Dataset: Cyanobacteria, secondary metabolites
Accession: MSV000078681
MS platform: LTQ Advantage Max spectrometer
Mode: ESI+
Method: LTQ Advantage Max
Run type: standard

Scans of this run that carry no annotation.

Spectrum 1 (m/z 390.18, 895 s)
peak,Ion m/z,Abund
1,116.028,3
2,138.171,5
3,193.074,12
4,194.072,3
5,257.155,3
6,260.177,4
7,275.095,19
8,290.241,10
9,301.143,4
10,302.186,100
11,306.265,2
12,312.060,3
13,344.232,6
14,353.771,3
15,354.396,6
16,362.359,4
17,372.154,74
18,373.212,5

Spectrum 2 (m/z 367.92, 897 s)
peak,Ion m/z,Abund
1,116.137,5
2,125.095,5
3,128.076,7
4,185.090,7
5,222.108,100
6,224.211,11
7,237.054,31
8,240.002,5
9,254.265,9
10,256.091,12
11,260.089,5
12,266.109,22
13,321.364,9
14,336.254,25
15,340.348,6
16,349.162,84
17,350.309,13
18,358.264,4

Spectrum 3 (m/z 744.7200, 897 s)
peak,Ion m/z,Abund
1,302.176,25
2,303.318,13
3,372.187,10
4,373.218,16
5,374.288,24
6,375.338,17
7,376.292,17
8,377.247,8
9,389.961,71
10,391.023,100
11,392.422,18
12,393.464,10
13,545.439,2
14,589.874,3
15,592.901,3
16,615.304,3
17,689.403,3
18,727.420,3

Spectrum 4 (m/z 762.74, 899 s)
peak,Ion m/z,Abund
1,302.121,13
2,303.195,13
3,372.159,2
4,374.220,6
5,390.033,100
6,391.062,92
7,392.331,3
8,393.356,4
9,394.135,4
10,395.207,8
11,396.169,2
12,408.339,3
13,409.121,3
14,411.212,3
15,578.150,4
16,579.016,8
17,743.327,3
18,744.146,8

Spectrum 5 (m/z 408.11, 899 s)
peak,Ion m/z,Abund
1,137.999,8
2,206.985,11
3,207.970,5
4,208.924,6
5,259.289,10
6,263.794,30
7,278.232,10
8,279.129,5
9,280.103,11
10,284.930,6
11,299.341,7
12,306.163,85
13,311.358,10
14,362.221,32
15,363.259,6
16,371.986,6
17,389.314,15
18,390.326,100

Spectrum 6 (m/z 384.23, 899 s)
peak,Ion m/z,Abund
1,115.058,16
2,179.205,19
3,211.917,13
4,216.093,39
5,224.759,47
6,233.147,32
7,233.999,20
8,245.150,12
9,255.942,35
10,267.176,13
11,295.934,10
12,316.179,22
13,336.318,11
14,338.144,98
15,341.344,39
16,352.036,29
17,365.813,100
18,366.423,26

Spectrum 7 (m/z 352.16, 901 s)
peak,Ion m/z,Abund
1,116.080,8
2,126.117,3
3,128.106,16
4,130.075,46
5,153.938,4
6,167.125,12
7,180.033,3
8,184.010,5
9,209.158,3
10,211.989,21
11,223.144,36
12,237.098,16
13,240.090,3
14,282.186,3
15,292.111,96
16,306.245,10
17,319.810,100
18,334.132,46

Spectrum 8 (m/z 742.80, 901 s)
peak,Ion m/z,Abund
1,302.240,15
2,303.168,10
3,354.235,3
4,372.426,3
5,374.091,58
6,375.267,69
7,390.099,100
8,391.152,85
9,394.322,2
10,414.856,2
11,560.136,4
12,563.074,2
13,623.690,4
14,724.342,3
15,725.178,2

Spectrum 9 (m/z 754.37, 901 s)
peak,Ion m/z,Abund
1,306.217,16
2,350.020,10
3,360.128,17
4,392.018,30
5,398.188,80
6,399.364,100
7,400.367,26
8,401.381,19
9,496.263,13
10,517.204,29
11,531.246,39
12,532.793,14
13,543.593,16
14,604.519,27
15,620.706,26
16,692.500,15
17,699.158,24
18,735.245,59

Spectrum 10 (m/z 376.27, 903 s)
peak,Ion m/z,Abund
1,138.009,11
2,194.077,28
3,259.131,3
4,260.066,5
5,261.199,7
6,279.152,73
7,340.178,8
8,358.190,100

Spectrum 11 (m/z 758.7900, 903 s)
peak,Ion m/z,Abund
1,264.996,4
2,289.031,4
3,302.103,13
4,303.207,12
5,372.420,8
6,374.294,5
7,390.017,100
8,391.170,87
9,406.198,5
10,407.163,4
11,407.877,5
12,429.191,4
13,533.177,4
14,541.987,4
15,574.229,4
16,643.335,4
17,739.994,19
18,741.401,9

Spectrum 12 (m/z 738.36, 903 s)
peak,Ion m/z,Abund
1,353.291,21
2,394.160,25
3,396.312,100
4,397.078,19
5,498.363,28
6,534.429,50
7,549.430,24
8,564.419,28
9,586.495,85
10,636.918,25
11,657.758,43
12,667.303,31
13,669.271,24
14,678.132,53
15,703.358,23
16,705.740,25
17,719.947,32
18,720.814,39
